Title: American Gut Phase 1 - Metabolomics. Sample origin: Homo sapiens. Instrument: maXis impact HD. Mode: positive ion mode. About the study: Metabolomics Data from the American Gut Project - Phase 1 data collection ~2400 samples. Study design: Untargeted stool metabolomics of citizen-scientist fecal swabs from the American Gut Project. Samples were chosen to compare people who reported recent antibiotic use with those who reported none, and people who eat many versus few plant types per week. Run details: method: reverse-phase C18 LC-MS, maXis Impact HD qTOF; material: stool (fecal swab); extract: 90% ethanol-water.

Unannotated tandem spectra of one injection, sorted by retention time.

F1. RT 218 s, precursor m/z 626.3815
m/z (Th);Relative
80.0532;5
89.0583;12
133.0849;23
168.1017;3
177.1109;10
180.0990;4
199.1243;7
221.1357;5
225.9313;4
243.1504;6
245.9364;5
248.9217;5
265.1613;4
287.1831;4
394.9740;5
541.0112;9
559.0259;6
622.0272;15
623.0326;100
623.8790;7
624.0323;38
624.8749;4

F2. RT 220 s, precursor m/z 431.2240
m/z (Th);Relative
87.0423;8
89.0583;23
102.0677;17
124.0633;10
133.0872;39
140.9954;9
146.0930;17
155.0140;10
155.0980;9
177.1089;25
205.1433;9
217.2023;8
229.0845;10
254.1430;8
271.9352;10
333.0287;10
359.9899;9
371.2405;8
383.0598;12
405.1884;9
429.1689;11
431.2257;100

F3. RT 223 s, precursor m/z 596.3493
m/z (Th);Relative
164.0707;2
180.1017;3
211.1233;6
212.1289;4
225.1381;4
271.1435;6
283.1437;4
285.1598;14
286.1592;5
343.1645;60
344.1718;100
345.1740;33
346.1779;5
468.2488;12
469.2527;13
470.2637;11
471.2682;3
593.3323;88
594.3365;43
596.3469;3

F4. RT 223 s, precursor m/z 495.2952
m/z (Th);Relative
396.2741;3
396.3255;59
397.3293;15
414.3365;100
415.3416;28
416.3454;5
495.2983;25

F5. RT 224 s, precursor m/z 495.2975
m/z (Th);Relative
396.3255;53
397.3298;11
414.3356;100
415.3400;26
416.3424;5
495.2953;27

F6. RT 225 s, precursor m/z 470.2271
m/z (Th);Relative
110.0683;3
133.0825;7
177.1093;7
180.1010;4
185.1088;4
199.1221;4
214.1037;8
215.1237;5
267.1185;4
284.1287;5
301.1269;3
317.1461;4
327.1251;4
328.1328;3
345.1419;100
345.3261;3
346.1469;19
347.1495;4
365.1526;3
409.1858;3
468.2969;4
470.2261;53

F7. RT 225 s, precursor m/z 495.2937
m/z (Th);Relative
89.0581;6
119.0891;2
133.0824;4
145.0858;4
172.1273;2
173.1019;3
253.0777;2
300.1871;3
305.1453;2
380.2920;4
396.3246;44
397.3313;18
398.3352;4
414.3341;100
415.3383;43
416.3413;8
429.1146;2
457.0789;2
492.2120;8
493.2126;4
493.2794;2
495.2979;27

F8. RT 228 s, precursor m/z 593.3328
m/z (Th);Relative
164.0700;4
211.1222;5
225.1369;3
285.1589;6
343.1647;100
344.1707;52
345.1755;11
466.2347;4
467.2413;4
468.2471;7
469.2543;6
470.2615;4
591.3186;57
593.3331;52

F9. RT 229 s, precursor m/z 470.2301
m/z (Th);Relative
138.0532;3
162.0877;3
180.1027;3
199.1202;5
213.1365;4
228.1252;2
267.1130;4
285.1195;4
317.1509;4
327.1352;5
345.1425;100
346.1462;21
468.3003;2
470.2284;27

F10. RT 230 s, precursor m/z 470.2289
m/z (Th);Relative
104.9573;4
138.0534;4
175.1497;4
180.1013;8
199.1263;5
213.1019;7
214.1073;7
227.1189;7
239.1137;4
279.0762;3
281.1287;4
284.1268;7
310.1208;4
317.1486;15
327.1316;7
343.1656;5
345.1451;100
346.1108;4
346.1465;39
347.1470;7
433.2420;7
470.2282;36

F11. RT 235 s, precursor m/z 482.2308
m/z (Th);Relative
85.0687;13
180.0991;20
212.1242;24
213.1378;16
226.1116;31
239.1185;19
253.1332;15
266.1535;17
271.1528;27
299.1366;33
330.1523;13
331.1647;16
358.1485;49
359.1191;17
359.1596;100
381.3368;22
382.3430;45
383.3492;60
399.3387;18
400.3524;28
480.3120;93
482.2298;81

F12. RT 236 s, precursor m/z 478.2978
m/z (Th);Relative
207.7849;2
226.1096;2
230.8265;2
238.0323;2
250.8042;2
289.1802;2
355.1636;3
358.1443;2
359.7649;2
363.2762;2
370.7039;2
379.8936;2
380.3309;74
381.3352;20
382.3409;4
398.3394;24
399.3433;7
431.2084;2
462.3124;2
478.2987;100

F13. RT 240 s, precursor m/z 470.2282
m/z (Th);Relative
89.0634;3
123.1199;4
124.0814;4
161.0603;3
204.0179;5
273.1577;16
285.0962;3
289.1512;7
301.1540;100
302.0851;4
302.1547;21
318.9698;3
344.1914;4
371.2236;3
395.0509;3
431.2766;3
437.2383;3
444.1186;3
451.3058;3
461.2449;3
467.2314;4
470.2287;25

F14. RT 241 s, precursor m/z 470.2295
m/z (Th);Relative
128.0739;3
175.1148;4
180.0957;3
204.0278;3
212.0941;5
215.1161;3
227.1206;6
234.0993;3
242.1317;4
256.1471;4
257.2620;4
265.1670;3
271.1112;8
273.1580;12
296.8439;4
301.1550;100
302.1558;20
312.1879;4
325.1554;3
329.0656;3
451.2698;3
470.2268;19

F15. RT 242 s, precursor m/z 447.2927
m/z (Th);Relative
85.0837;3
95.0858;4
128.0623;4
138.0266;4
147.0771;5
205.0480;4
237.1473;4
240.9147;3
259.0696;4
268.0477;4
281.1284;4
307.1541;4
311.1141;3
312.0645;3
356.1701;6
366.1929;4
423.5167;4
428.3188;10
430.3324;5
439.7268;4
445.3170;4
447.2928;100

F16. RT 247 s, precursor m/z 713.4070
m/z (Th);Relative
121.0655;11
135.0794;6
147.0812;9
165.0887;4
171.0776;5
171.1151;7
203.1391;4
219.1385;5
223.1169;4
225.1288;5
241.1174;4
253.1591;9
265.1634;8
267.1608;4
269.1882;4
293.1855;12
311.2017;22
339.1976;61
340.1955;22
357.2049;100
358.2032;12
359.2228;4

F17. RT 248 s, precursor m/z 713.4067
m/z (Th);Relative
121.0625;10
135.0798;8
147.0736;6
149.1000;5
151.1070;5
158.0707;5
159.0799;5
160.0843;6
161.0976;8
173.0970;11
177.1274;5
225.1281;10
265.1587;9
293.1907;21
311.1989;14
312.2005;9
339.1946;56
340.1948;9
340.2176;7
357.2071;100
358.2115;20
522.8313;5

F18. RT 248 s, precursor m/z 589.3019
m/z (Th);Relative
299.1390;20
300.1441;9
301.1577;9
318.1557;12
333.1805;32
334.1903;9
343.1701;9
346.1900;69
347.1953;11
348.2057;18
392.2007;23
393.1985;9
405.2074;11
406.2111;21
421.2375;16
422.2399;11
464.2197;73
465.2240;72
466.2323;57
467.2339;13
468.2401;11
589.3026;100

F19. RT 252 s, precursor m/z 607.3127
m/z (Th);Relative
148.0759;30
166.0851;91
167.0894;23
168.1015;18
180.1024;16
273.1595;18
291.1686;100
293.1856;27
299.1380;19
303.1675;25
304.1719;16
452.2173;12
464.2190;23
465.2209;20
480.2131;44
481.2190;21
482.2269;15
587.2946;27
589.3034;78
590.3023;23
605.3024;19
607.3148;58

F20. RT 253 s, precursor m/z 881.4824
m/z (Th);Relative
163.9500;10
255.1115;12
289.1019;9
302.1618;8
452.0654;10
464.2109;11
498.2600;9
507.2398;12
508.2456;71
509.2557;18
631.2353;9
631.3178;63
632.3245;22
633.3249;47
634.3419;28
635.3593;11
756.3821;15
787.2062;9
877.4631;13
878.4607;15
879.4672;100
881.4839;60

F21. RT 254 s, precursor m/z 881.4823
m/z (Th);Relative
285.1630;20
343.1689;18
442.2192;12
448.2232;13
449.2196;12
501.3100;14
506.2199;14
507.2398;14
508.2404;39
509.2450;28
510.2513;9
557.2769;9
564.1804;14
631.3117;81
632.3132;28
633.3364;69
634.3277;26
635.3389;18
755.3790;10
877.4658;20
879.4736;100
881.4856;66

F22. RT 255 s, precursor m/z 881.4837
m/z (Th);Relative
123.0621;13
390.1988;9
390.2261;9
434.2074;16
435.2084;11
436.2231;14
448.2213;10
466.2303;13
506.2370;15
507.2436;23
508.2447;51
509.2466;20
561.3022;10
562.3220;13
605.2962;9
631.3104;60
632.3231;18
633.3338;64
634.3359;33
758.3882;11
879.4684;100
881.4781;96

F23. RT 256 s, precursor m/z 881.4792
m/z (Th);Relative
323.1467;9
343.1625;7
376.2019;7
390.2174;8
434.2063;8
448.2243;16
506.2401;8
507.2344;14
508.2416;57
509.2471;19
559.2927;8
591.2118;7
630.3036;9
631.3121;64
632.3160;37
633.3260;56
634.3222;14
635.3317;7
877.4537;7
879.3622;8
879.4716;97
881.4850;100

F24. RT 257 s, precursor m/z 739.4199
m/z (Th);Relative
79.0506;4
133.0953;4
177.1047;3
189.1255;4
212.0716;4
270.0760;4
289.1525;5
293.1830;4
328.2107;3
343.2227;5
359.2191;15
361.2282;4
379.1772;6
381.2038;100
382.2084;27
383.2108;7
397.1836;3
436.1750;5
447.2085;3
549.3240;4
625.8279;5
683.4254;4

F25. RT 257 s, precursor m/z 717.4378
m/z (Th);Relative
93.0549;4
156.0750;5
161.0939;6
173.1282;4
203.0045;5
213.1440;4
290.2176;4
302.2268;5
313.2195;15
341.0987;6
341.2108;20
359.2217;100
360.2257;9
361.2308;4
395.0219;4
416.1837;4
436.2729;4
473.1764;4
483.2315;4
484.1912;4
675.3911;4
714.3110;4

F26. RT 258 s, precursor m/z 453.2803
m/z (Th);Relative
128.0609;12
147.0764;11
160.9888;9
199.0695;8
234.1452;10
238.8935;10
240.1008;8
241.1972;10
244.1246;8
246.0321;13
278.1598;8
289.1607;10
312.8932;8
340.2657;8
365.1325;8
367.1417;8
387.1609;13
396.2793;8
400.0495;8
423.2939;8
451.2471;11
453.2853;100

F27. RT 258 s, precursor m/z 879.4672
m/z (Th);Relative
343.1632;23
390.2173;10
391.2227;11
434.2006;11
435.2083;11
436.2190;10
448.2209;20
506.2312;10
507.2456;19
508.2439;47
509.2486;19
515.3078;11
561.3115;10
631.3119;72
632.3107;21
632.3480;12
633.3256;100
634.3273;29
638.3809;10
757.3909;11
877.4197;14
879.4734;96

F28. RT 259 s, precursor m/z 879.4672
m/z (Th);Relative
246.0212;11
341.1443;10
343.1674;23
376.1919;10
389.2138;10
390.2196;19
421.0213;9
434.1997;9
448.2198;36
506.2354;18
507.2391;26
508.2450;66
509.2509;17
561.3224;9
629.2859;10
631.3190;98
632.3069;31
633.3284;84
634.3350;39
684.3592;11
877.4695;15
879.4585;100

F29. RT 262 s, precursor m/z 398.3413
m/z (Th);Relative
89.0581;4
106.1054;3
130.0812;4
133.9690;3
143.0860;3
150.1299;4
211.1346;4
247.1010;4
255.2218;5
270.9139;4
293.1815;5
294.9797;5
330.8488;4
339.0868;3
343.2095;3
347.9889;4
366.9915;5
382.2158;5
396.1688;5
396.2349;5
396.3253;6
398.3422;100

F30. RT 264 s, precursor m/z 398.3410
m/z (Th);Relative
79.0507;4
125.0894;3
133.9674;3
147.0744;4
190.9550;5
193.0510;4
197.0824;3
210.9249;3
236.8486;3
271.1493;4
276.1508;4
311.1616;4
311.8159;4
337.1584;4
353.1499;4
359.2435;4
375.0875;3
377.0044;5
378.2725;3
382.3080;3
396.3175;13
398.3419;100

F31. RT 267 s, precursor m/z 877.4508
m/z (Th);Relative
147.0931;31
225.1348;37
327.1545;33
468.2443;27
506.2302;28
508.2433;74
509.2482;60
511.2792;45
517.3019;28
629.2919;77
630.3160;53
631.3092;100
632.3221;46
633.3229;42
634.3363;47
638.3895;52
682.3441;24
732.2877;24
753.3730;28
756.3913;29
875.4332;26
877.4520;97

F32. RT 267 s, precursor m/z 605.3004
m/z (Th);Relative
148.0746;39
166.0834;33
211.0877;14
229.1338;45
271.1099;9
271.1488;14
273.1168;29
273.1554;22
289.1537;100
290.1534;32
291.1703;26
292.1784;15
329.1626;9
349.1779;9
380.7104;9
385.1717;11
390.0875;12
404.1877;10
431.1323;12
490.2077;9
537.5330;16
587.2941;12

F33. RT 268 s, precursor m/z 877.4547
m/z (Th);Relative
269.1255;20
272.1567;18
297.1600;27
386.1857;19
434.1990;19
463.2340;18
464.2286;23
498.2570;18
506.2319;24
511.2774;41
557.2615;21
629.2994;100
630.2941;65
631.3181;42
632.3137;27
633.3267;50
634.3433;22
682.3600;19
753.3473;20
754.3960;25
755.3899;24
757.4146;32

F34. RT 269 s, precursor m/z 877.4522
m/z (Th);Relative
286.0583;10
321.0207;11
447.0363;11
497.2659;13
511.2702;13
513.0471;11
513.2165;10
513.2794;13
557.2811;16
560.2889;17
585.2985;15
586.2865;16
623.3339;10
629.3046;81
630.3032;39
631.3163;25
632.3204;15
638.3651;16
753.3712;13
754.3835;17
756.4092;13
877.4527;100

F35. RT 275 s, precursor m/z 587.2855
m/z (Th);Relative
169.0732;5
174.0887;4
184.1196;3
211.8386;3
213.0802;3
220.9960;3
238.1170;3
240.1267;5
241.1240;4
278.8449;4
282.1077;3
299.1367;36
300.1452;9
319.1599;3
405.1854;4
413.0298;3
462.5434;3
465.2378;5
469.2152;5
584.2637;6
585.2603;10
587.2894;100

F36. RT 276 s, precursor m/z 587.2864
m/z (Th);Relative
124.0807;3
197.1105;3
226.1119;3
227.1207;2
229.1355;3
240.0946;4
253.1256;4
256.1198;3
262.0705;2
281.1229;3
299.1374;60
300.1410;14
301.1626;6
333.1898;3
346.1906;3
425.1922;4
455.2399;2
457.2315;3
559.3040;2
569.2697;3
585.2812;6
587.2883;100

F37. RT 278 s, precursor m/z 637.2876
m/z (Th);Relative
145.0849;9
164.9189;8
207.1141;22
225.1471;8
229.1390;8
272.1162;9
285.1233;13
289.1527;13
301.1530;75
302.1638;8
303.1332;15
413.1874;15
429.1559;9
429.2035;9
430.1775;19
431.1802;23
459.2357;10
567.1407;9
574.7294;14
598.6649;9
622.0667;10
637.2872;100

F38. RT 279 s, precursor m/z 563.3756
m/z (Th);Relative
102.0919;5
133.9672;5
143.0852;4
174.8785;4
232.1273;5
263.1377;4
283.1462;4
303.1179;5
323.1747;5
358.1571;5
381.2842;4
388.9735;5
389.2631;4
407.0664;5
451.1609;5
474.5170;6
486.2324;4
489.0575;4
502.3113;6
505.2042;5
561.3141;6
563.3784;100

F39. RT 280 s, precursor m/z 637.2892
m/z (Th);Relative
160.1281;14
162.1294;10
212.1038;20
255.1496;12
257.1281;14
269.1234;11
273.1544;16
276.1462;12
299.1416;13
301.1545;42
317.1473;11
328.1380;14
329.1483;14
399.9414;13
429.1678;31
431.1579;15
445.1690;12
479.2710;11
531.2487;10
558.1207;11
587.3008;11
637.2853;100

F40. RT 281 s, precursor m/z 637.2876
m/z (Th);Relative
122.0619;6
199.0965;6
216.1277;7
231.1077;9
255.1501;14
257.1251;11
275.1352;8
288.1454;15
289.1545;14
299.1364;7
301.1532;79
302.1581;12
304.1379;10
328.1411;11
347.1956;7
371.1581;7
403.7426;6
429.1649;17
431.1800;6
466.2298;6
572.9866;6
637.2861;100

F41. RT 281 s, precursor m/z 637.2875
m/z (Th);Relative
174.0880;10
179.1161;10
192.1018;14
207.1173;12
213.1113;9
231.1189;8
241.1359;11
273.1204;10
273.1601;13
285.1230;9
289.1202;8
300.1320;8
301.1575;52
302.1609;12
303.1318;12
341.1487;12
401.0673;8
411.2332;8
429.1627;13
464.2087;10
634.2811;8
637.2868;100

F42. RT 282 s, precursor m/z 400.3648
m/z (Th);Relative
115.9594;14
142.0262;15
162.1336;20
173.0202;16
173.0967;16
173.1286;20
185.1284;16
188.0580;16
202.1182;18
205.1554;17
244.0137;13
257.8167;19
273.2176;13
274.0649;14
326.0776;14
380.9866;18
382.8138;28
383.3369;21
385.9745;25
386.0491;13
398.2320;14
398.3349;100

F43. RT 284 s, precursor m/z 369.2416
m/z (Th);Relative
97.0659;49
115.0804;47
121.0610;47
131.0864;58
132.0132;45
159.0796;49
160.0422;40
163.1410;40
173.1002;44
186.9573;45
187.1123;62
210.1207;44
213.1528;62
305.2400;53
317.2189;43
323.2368;100
324.2067;71
333.2213;82
336.1393;53
345.9812;45
351.2293;43
369.2442;78

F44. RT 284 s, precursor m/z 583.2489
m/z (Th);Relative
140.0444;3
209.1073;3
211.0875;3
211.1149;4
227.1266;4
240.1262;4
256.1162;6
269.1351;4
283.1448;4
297.1221;13
298.1216;6
299.1379;100
300.1438;8
301.1495;10
318.1483;3
333.1760;3
454.2213;3
455.2416;4
467.2413;3
469.2573;3
581.3638;4
583.2535;22

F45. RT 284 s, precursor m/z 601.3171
m/z (Th);Relative
156.9993;7
161.0620;8
176.1044;12
177.1124;11
229.1312;10
229.1904;8
263.0374;8
271.1424;8
287.1428;12
289.1554;12
305.1490;8
307.1698;7
323.1226;7
327.1863;13
370.2456;7
430.1249;9
457.1927;8
463.2024;8
516.0452;11
529.3058;7
599.2606;15
601.3228;100

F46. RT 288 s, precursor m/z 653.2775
m/z (Th);Relative
109.0983;8
143.0884;9
151.1432;7
177.1174;8
190.0442;10
228.1196;15
243.1618;10
256.1535;8
287.1293;12
301.1100;9
301.1533;100
302.1616;18
319.1278;10
342.1183;8
385.1925;8
396.2963;9
399.1731;8
495.1906;8
507.2646;15
611.2307;13
641.2388;11
653.2819;35

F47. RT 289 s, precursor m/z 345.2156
m/z (Th);Relative
123.0552;8
146.0593;13
147.0578;10
162.0536;7
170.0580;8
177.1004;12
184.0818;9
206.0464;10
219.0724;18
224.1688;7
229.0678;7
241.2368;7
285.1964;31
286.1829;8
286.2099;8
289.1776;10
296.1268;11
298.1777;9
328.2503;10
335.1839;9
343.2656;8
345.2193;100

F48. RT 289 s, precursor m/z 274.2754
m/z (Th);Relative
88.0729;6
106.0835;6
109.0360;6
147.1202;7
155.0637;6
159.0369;5
163.1108;10
163.1418;5
173.0535;10
207.0558;8
232.9289;7
235.9483;6
243.8955;9
251.9972;11
253.0750;11
256.2617;8
272.1185;5
274.2744;100

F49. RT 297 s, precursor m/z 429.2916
m/z (Th);Relative
139.1090;8
173.0963;7
195.1320;7
263.1993;7
281.0641;8
289.1736;9
330.1554;8
358.9977;7
365.2857;8
381.1185;8
387.1091;7
387.2292;7
393.2667;7
402.0887;7
410.2919;7
411.2778;10
413.3080;7
414.3205;7
418.2094;8
426.3213;8
426.7252;10
429.2877;100

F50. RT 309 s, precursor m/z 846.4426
m/z (Th);Relative
119.0842;56
120.0870;6
129.0544;3
135.0792;24
136.0834;3
147.0627;4
281.1382;17
282.1413;3
415.2109;100
416.2155;30
417.2179;4
432.2375;41
433.2404;11
437.1930;59
438.2005;5

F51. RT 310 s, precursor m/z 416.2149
m/z (Th);Relative
107.0849;3
119.0844;100
120.0875;12
135.0790;17
147.0636;2
281.1396;2

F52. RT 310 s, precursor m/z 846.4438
m/z (Th);Relative
119.0841;58
120.0877;5
129.0531;4
135.0792;23
281.1376;12
282.1434;3
295.1170;2
415.2106;100
416.2143;25
417.2156;3
432.2384;36
433.2407;10
437.1934;50
438.1955;6

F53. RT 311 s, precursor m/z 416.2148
m/z (Th);Relative
107.0843;2
119.0843;100
120.0880;12
135.0786;14
147.0646;3
281.1388;2
416.2139;3

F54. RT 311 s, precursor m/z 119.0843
m/z (Th);Relative
105.0433;13
115.0545;6
119.0864;100

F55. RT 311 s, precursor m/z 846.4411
m/z (Th);Relative
119.0833;62
120.0885;6
129.0518;3
135.0790;25
136.0833;2
147.0627;2
281.1391;17
282.1393;5
415.2127;100
416.2120;24
417.2190;3
432.2381;25
433.2429;11
437.1935;51
438.1970;5

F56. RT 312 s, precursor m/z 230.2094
m/z (Th);Relative
86.0549;6
90.0559;8
107.0507;8
114.1029;10
172.0294;8
185.0290;5
202.2172;45
203.2225;7
204.2183;8
209.0975;10
212.1981;31
213.2003;14
230.2074;100

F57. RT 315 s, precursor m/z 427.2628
m/z (Th);Relative
120.9976;3
121.1019;3
133.0633;3
135.1134;3
137.1329;6
148.0838;2
155.1389;3
156.0144;2
211.2038;5
215.1463;3
216.0614;14
218.1220;3
254.2508;15
282.2739;3
285.2099;4
285.2404;100
286.2468;28
287.2487;3
365.1989;3
366.2110;4
408.2515;19
409.2533;5

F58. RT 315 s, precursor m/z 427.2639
m/z (Th);Relative
137.0599;3
175.1473;3
176.9902;3
198.0533;5
205.0415;3
216.0608;6
254.2459;5
255.2441;4
259.2105;3
285.2414;100
286.2463;19
287.2432;4
348.0531;3
364.1136;3
365.2171;8
380.1009;3
381.1518;3
408.2514;17
409.2562;4
417.7590;3
425.2139;6
425.2589;5

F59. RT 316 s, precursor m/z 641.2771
m/z (Th);Relative
105.0703;9
144.0770;8
157.0829;8
199.1498;12
207.0830;9
241.2004;10
260.1649;8
320.1879;8
402.2086;8
438.9580;8
461.1545;9
461.2221;9
512.1660;8
521.2330;18
531.3845;8
579.2807;12
580.2841;11
581.1858;8
581.2709;20
582.2444;11
639.3031;83
641.2794;100

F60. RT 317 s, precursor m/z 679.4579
m/z (Th);Relative
118.0941;4
154.0812;3
175.1430;3
187.1101;3
193.1000;3
197.0975;3
213.1041;3
228.9704;3
289.1592;4
292.2375;3
331.2169;3
335.1626;3
363.1733;3
369.1494;7
383.1618;3
451.1365;3
530.8267;3
535.2837;3
595.3147;3
655.2470;4
661.3203;3
679.4606;100

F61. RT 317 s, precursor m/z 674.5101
m/z (Th);Relative
103.0769;21
117.0722;25
131.0650;20
133.1014;19
147.0622;23
173.1327;22
184.1195;22
189.1160;34
282.1459;22
353.3010;33
355.0861;21
357.1519;41
357.2634;27
385.1940;27
405.2023;24
541.8703;22
625.2855;21
638.2466;27
655.8199;33
657.4563;23
660.0226;35
674.5054;100

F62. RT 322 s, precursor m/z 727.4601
m/z (Th);Relative
94.0718;3
169.0997;4
201.1690;5
256.2204;4
337.1093;5
357.2855;5
358.2811;10
375.7693;3
404.2700;3
411.3321;4
413.2694;13
415.2809;100
416.2838;21
417.2921;9
433.2935;5
435.0851;3
665.3196;5
683.6002;4
703.3085;3
724.3356;9
725.3201;7
725.4590;4

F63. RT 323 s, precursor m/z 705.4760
m/z (Th);Relative
135.1143;6
161.1343;8
173.1273;6
175.1492;6
195.1373;7
215.1780;8
229.1576;5
247.1729;5
304.2393;5
321.2682;5
337.2523;10
339.2661;11
345.2063;6
355.2669;41
356.2610;15
357.2309;7
357.2791;100
358.2768;40
373.2715;38
374.2732;7
375.2865;10
387.1539;6
